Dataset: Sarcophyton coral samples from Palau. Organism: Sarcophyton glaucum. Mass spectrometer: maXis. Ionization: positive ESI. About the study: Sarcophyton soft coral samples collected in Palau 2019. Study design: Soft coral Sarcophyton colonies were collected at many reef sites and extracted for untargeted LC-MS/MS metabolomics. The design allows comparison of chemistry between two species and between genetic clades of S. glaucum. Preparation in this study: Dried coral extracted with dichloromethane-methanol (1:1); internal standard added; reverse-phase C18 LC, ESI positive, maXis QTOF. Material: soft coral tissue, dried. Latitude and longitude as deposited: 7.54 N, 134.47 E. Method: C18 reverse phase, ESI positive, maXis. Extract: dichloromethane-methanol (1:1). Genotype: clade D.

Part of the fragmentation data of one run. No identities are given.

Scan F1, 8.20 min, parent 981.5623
333.2319/0.01
347.0897/0.01
517.2717/0.01
679.3309/0.08
680.3336/0.02
681.3373/0.01
705.3493/0.03
706.3524/0.01
819.5052/0.01
820.5091/0.01
979.5991/0.01
981.5605/1.00

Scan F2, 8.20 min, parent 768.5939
184.0522/1.00
185.0558/0.07
489.2427/0.05
517.2739/0.04
765.4579/0.28
766.4612/0.16
768.5948/0.07

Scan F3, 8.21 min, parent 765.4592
184.0524/1.00
185.0555/0.04
489.2415/0.04
517.2737/0.03
765.4580/0.29

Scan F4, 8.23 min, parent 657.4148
84.9942/0.07
337.1700/0.11
338.1722/0.06
339.1834/1.00
340.1877/0.21
341.1984/0.24
342.2011/0.07
343.2148/0.11
355.1793/0.20
356.1836/0.09
357.1951/0.19
371.1736/0.12
373.1914/0.13
654.3873/0.06
654.5663/0.33
655.4000/0.23
655.5710/0.14
657.4152/0.56

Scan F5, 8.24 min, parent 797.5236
104.0757/0.05
184.0521/1.00
185.0556/0.05
333.2316/0.05
355.1817/0.03

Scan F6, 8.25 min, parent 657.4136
84.9950/0.16
337.1686/0.18
338.1720/0.16
339.1830/0.89
339.2411/0.14
340.1870/0.25
341.1989/0.49
343.2154/0.34
355.1787/0.85
356.1842/0.24
357.1952/0.29
371.1745/0.36
373.1901/0.14
654.3862/0.16
654.5676/0.65
655.4129/0.65
655.5707/0.38
657.4152/1.00

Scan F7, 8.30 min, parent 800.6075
104.0760/0.13
132.0755/0.07
133.0750/0.02
184.0520/1.00
185.0559/0.11
186.0567/0.02
307.2144/0.05
355.1811/0.04
797.5266/0.02
797.6267/0.08
798.5261/0.02
798.6345/0.04
800.6060/0.97

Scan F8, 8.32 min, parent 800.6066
86.0635/0.04
104.0761/0.19
105.0798/0.03
132.0746/0.09
184.0520/1.00
185.0548/0.10
355.1816/0.04
797.5379/0.02
797.6297/0.06
798.6056/0.04
800.6058/0.95

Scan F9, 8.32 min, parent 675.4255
325.1297/0.22
339.1828/0.30
341.1989/0.25
343.1770/0.20
343.2144/0.17
355.1788/0.49
356.1851/0.16
357.1941/0.29
371.1730/0.50
372.1788/0.16
373.1896/0.17
387.1680/0.16
507.2654/0.17
529.5135/0.19
547.5245/0.17
672.4081/0.33
673.4252/0.62
675.4242/1.00

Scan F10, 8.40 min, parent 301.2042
93.0369/0.37
105.0390/0.40
107.0552/0.54
119.0575/0.50
121.0721/0.30
131.0576/0.35
133.0737/0.45
145.0751/0.74
147.0547/0.35
147.0904/0.36
149.0717/0.46
157.0785/0.44
159.0927/0.59
163.0874/0.36
175.0900/1.00
189.1073/0.37
299.3036/0.54
301.2048/0.35

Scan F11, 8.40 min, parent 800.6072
104.0758/0.19
132.0746/0.06
178.0855/0.03
184.0521/0.94
185.0556/0.10
361.2624/0.02
741.4597/0.03
797.5050/0.03
797.6255/0.06
798.5157/0.03
798.5713/0.04
798.6383/0.06
800.6070/1.00

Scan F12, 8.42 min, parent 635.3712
321.1708/0.05
337.1675/1.00
338.1708/0.23
339.1759/0.04
635.3712/0.13
